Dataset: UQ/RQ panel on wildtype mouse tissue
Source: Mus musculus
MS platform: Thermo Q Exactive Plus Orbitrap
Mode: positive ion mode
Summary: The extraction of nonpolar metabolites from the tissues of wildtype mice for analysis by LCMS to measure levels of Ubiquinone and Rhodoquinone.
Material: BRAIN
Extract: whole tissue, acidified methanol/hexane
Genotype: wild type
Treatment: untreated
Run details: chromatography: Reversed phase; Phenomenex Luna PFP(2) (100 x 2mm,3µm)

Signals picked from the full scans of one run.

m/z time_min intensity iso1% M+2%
734.670 10.44 6.8e4 - -
848.444 10.44 3.8e4 - -
903.588 10.44 3.9e4 - -
813.544 10.44 8.6e4 - -
760.808 10.44 6.5e4 - -
773.532 10.44 4.1e4 - -
890.640 10.44 3.6e4 - -
889.563 10.44 2.9e4 - -
828.560 10.45 5.5e4 - -
735.673 10.45 3.1e4 - -
800.532 10.45 2.6e4 - -
909.543 10.45 4.1e4 - -
813.522 10.45 8.9e4 - -
830.560 10.46 3.6e4 - -
685.389 10.46 3.5e4 - -
850.488 10.46 3.3e4 - -
903.589 10.46 3.9e4 - -
798.534 10.46 8.6e4 - -
886.560 10.46 5.7e4 - -
794.555 10.46 5.2e4 - -
890.457 10.46 4.4e4 - -
749.250 10.46 2.8e4 - -
744.580 10.47 6.5e4 - -
848.460 10.47 3.6e4 - -
856.513 10.47 3.4e4 - -
849.452 10.47 3.1e4 - -
903.565 10.47 3.0e4 - -
721.579 10.47 3.4e4 - -
828.551 10.48 3.2e4 - -
891.467 10.48 2.7e4 - -
866.458 10.48 2.7e4 - -
773.529 10.48 3.7e4 - -
890.629 10.49 3.3e4 69 -
794.563 10.49 5.3e4 - -
861.507 10.49 5.0e4 - -
800.533 10.49 3.2e4 - -
909.549 10.49 4.0e4 - -
813.545 10.50 9.7e4 - -
890.617 10.50 3.4e4 - -
878.542 10.50 3.0e4 - -
831.565 10.50 2.5e4 - -
708.505 10.50 2.5e4 - -
910.536 10.51 3.3e4 - -
851.492 10.51 2.7e4 - -
718.539 10.51 7.0e4 - -
848.443 10.51 4.5e4 - -
803.451 10.52 3.0e4 - -
798.536 10.52 8.7e4 - -
794.560 10.53 5.8e4 - -
903.587 10.53 4.0e4 - -
761.299 10.53 3.9e4 - -
850.491 10.53 3.3e4 - -
828.542 10.53 4.4e4 - -
773.537 10.53 3.6e4 - -
721.575 10.53 3.2e4 - -
878.558 10.53 2.8e4 - -
844.553 10.53 3.8e4 - -
902.586 10.53 7.7e4 - -
889.562 10.53 2.8e4 - -
866.456 10.53 2.4e4 - -
641.366 10.53 2.4e4 - -
685.391 10.54 3.0e4 - -
830.557 10.54 3.9e4 - -
665.460 10.54 2.4e4 - -
744.577 10.54 6.6e4 - -
721.584 10.54 2.7e4 - -
829.542 10.54 2.5e4 - -
760.808 10.54 6.2e4 - -
890.624 10.54 3.3e4 - -
890.462 10.55 3.6e4 - -
773.524 10.55 4.4e4 - -
844.537 10.55 2.8e4 - -
866.462 10.55 2.4e4 - -
818.595 10.56 6.2e4 - -
850.470 10.56 4.6e4 - -
878.562 10.56 2.9e4 - -
820.581 10.56 3.5e4 - -
721.580 10.56 3.1e4 - -
803.450 10.56 2.4e4 - -
818.578 10.57 4.1e4 - -
856.503 10.57 4.6e4 - -
734.670 10.58 6.2e4 48 -
903.565 10.58 3.1e4 - -
850.474 10.58 3.3e4 - -
813.525 10.59 7.9e4 - -
744.572 10.59 7.3e4 - -
773.535 10.59 4.7e4 - -
918.537 10.59 3.0e4 - -
828.561 10.60 4.6e4 - -
805.569 10.60 7.1e4 - -
600.511 10.60 5.7e4 - -
749.811 10.60 2.5e4 - -
799.545 10.60 3.1e4 - -
800.543 10.60 2.8e4 - -
877.561 10.61 3.9e4 77 -
831.568 10.61 2.9e4 - -
829.547 10.61 2.6e4 - -
802.431 10.61 3.3e4 - -
850.551 10.61 3.1e4 - -
794.563 10.62 6.0e4 - -
